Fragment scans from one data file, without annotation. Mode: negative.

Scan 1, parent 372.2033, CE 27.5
Short [0-8%]	75.0076, 121.0287, 137.9709, 151.0384, 171.0917, 200.0327
Medium [8-33%]	59.0126
Tall [33-100%]	61.9871

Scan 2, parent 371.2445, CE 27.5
Short [0-8%]	59.0126, 97.0649, 139.1123, 191.0348, 214.1212, 243.1604, 341.2334, 353.2342
Medium [8-33%]	185.1179
Tall [33-100%]	371.2444

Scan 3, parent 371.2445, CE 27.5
Short [0-8%]	59.0126, 97.0648, 125.0965, 139.1118, 214.1209, 215.1283, 243.1604, 341.2337
Medium [8-33%]	185.1179
Tall [33-100%]	371.2444

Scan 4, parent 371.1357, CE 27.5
Short [0-8%]	60.0161, 75.0078, 166.0263
Tall [33-100%]	59.0126

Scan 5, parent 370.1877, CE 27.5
Short [0-8%]	59.0156, 69.9281, 72.9057, 75.0076, 121.0286, 138.9301, 191.0356, 285.2644
Medium [8-33%]	59.0126
Tall [33-100%]	61.9871

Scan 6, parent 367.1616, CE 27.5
Short [0-8%]	71.0127, 75.0077, 85.0286, 101.0235, 161.0452, 235.1189, 265.1297, 307.1405, 367.1608
Tall [33-100%]	59.0126

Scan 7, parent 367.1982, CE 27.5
Short [0-8%]	73.0284, 85.0284, 89.0233, 113.0235, 308.1801
Medium [8-33%]	71.0127, 101.0235, 161.0450
Tall [33-100%]	59.0126, 307.1768

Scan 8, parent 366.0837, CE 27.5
Short [0-8%]	116.0498, 161.0434, 204.0301
Medium [8-33%]	366.0834
Tall [33-100%]	160.0398

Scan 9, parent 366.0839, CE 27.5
Short [0-8%]	59.0127, 116.0499, 161.0437, 204.0304, 330.1200
Medium [8-33%]	366.0839
Tall [33-100%]	160.0399

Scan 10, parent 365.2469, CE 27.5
Medium [8-33%]	77.9105, 85.3484, 130.4801, 163.3273, 286.6860, 296.4957
Tall [33-100%]	59.0126, 71.5643

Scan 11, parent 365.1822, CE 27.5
Short [0-8%]	60.0159
Tall [33-100%]	59.0126

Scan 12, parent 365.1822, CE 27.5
Short [0-8%]	73.0283, 83.0127, 85.0284, 113.0236, 157.1227, 203.1284
Medium [8-33%]	59.0127, 71.0127, 101.0234
Tall [33-100%]	365.1821

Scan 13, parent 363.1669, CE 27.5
Short [0-8%]	60.0160
Tall [33-100%]	59.0126

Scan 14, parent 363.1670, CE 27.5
Short [0-8%]	60.0162
Tall [33-100%]	59.0126

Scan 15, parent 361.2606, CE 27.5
Short [0-8%]	164.0364, 301.1688, 323.3001, 357.0334
Tall [33-100%]	59.0126

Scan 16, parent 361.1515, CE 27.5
Short [0-8%]	70.0414, 301.1305, 319.1407
Medium [8-33%]	59.0126, 75.0077, 243.1240, 258.1432
Tall [33-100%]	72.9920, 257.1399, 361.1508

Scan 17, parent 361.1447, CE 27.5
Medium [8-33%]	59.0127, 74.0237, 99.0554, 112.0396, 140.0710, 155.0820, 165.0665, 361.1444
Tall [33-100%]	183.0773, 227.0674

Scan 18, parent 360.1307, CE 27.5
Short [0-8%]	71.0126, 89.0235, 101.0236, 123.0317, 139.0592, 180.0667, 257.1388
Medium [8-33%]	300.1096
Tall [33-100%]	59.0126, 138.0554

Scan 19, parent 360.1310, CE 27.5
Short [0-8%]	59.0126, 123.0318, 139.0589, 282.0985, 300.1093
Tall [33-100%]	138.0553

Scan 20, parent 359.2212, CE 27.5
Short [0-8%]	275.2021
Medium [8-33%]	59.0126, 278.2213, 359.2210
Tall [33-100%]	277.2178

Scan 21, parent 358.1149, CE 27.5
Short [0-8%]	59.0127, 109.0844, 298.0937
Medium [8-33%]	166.0868, 194.0820, 238.0722, 358.1149
Tall [33-100%]	108.0809, 152.0711, 196.0613

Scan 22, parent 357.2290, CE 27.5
Medium [8-33%]	97.0649, 163.1116
Tall [33-100%]	59.0126, 83.0127, 121.0288, 125.0963, 191.1074, 209.1179, 226.1211, 241.1446

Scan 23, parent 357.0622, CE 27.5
Short [0-8%]	122.0321, 165.0183, 180.0581, 181.0655, 225.0557, 314.0755
Medium [8-33%]	313.0725
Tall [33-100%]	121.0287, 357.0623

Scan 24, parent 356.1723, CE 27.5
Short [0-8%]	59.0128, 71.0127, 121.0289, 192.9593
Tall [33-100%]	61.9872

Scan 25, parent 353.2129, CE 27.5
Short [0-8%]	79.9562, 122.9747, 164.1156, 178.0951
Medium [8-33%]	96.9591
Tall [33-100%]	163.1123, 177.0917, 353.2111

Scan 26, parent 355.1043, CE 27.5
Short [0-8%]	59.0127, 121.0287, 135.0397, 139.0395, 194.0533
Medium [8-33%]	137.0238, 149.0602
Tall [33-100%]	134.0366, 178.0267, 193.0504

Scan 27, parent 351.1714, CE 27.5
Short [0-8%]	75.0075, 95.0490, 195.1387, 223.1337, 275.2012, 278.1137, 294.2158
Medium [8-33%]	59.0126
Tall [33-100%]	293.2130, 351.1712

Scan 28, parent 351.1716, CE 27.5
Short [0-8%]	74.9608, 121.1015, 192.9573, 231.1018, 275.9378
Medium [8-33%]	59.0126, 171.1024, 275.2019, 293.2137
Tall [33-100%]	351.1713

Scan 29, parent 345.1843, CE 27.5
Medium [8-33%]	61.9873, 123.0443, 165.1275, 248.9615, 264.8269, 290.9711, 310.2113
Tall [33-100%]	59.0125, 291.1975, 309.2084

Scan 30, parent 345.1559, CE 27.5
Short [0-8%]	75.0077, 151.0034, 227.1289, 242.1479, 243.1237
Medium [8-33%]	285.1350, 303.1457, 345.1561
Tall [33-100%]	59.0126, 241.1447

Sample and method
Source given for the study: Causonis japonica
Instrument: Q Exactive
Project: Reference metabolome of Causonis japonica, several tissues, redundant spectra removed
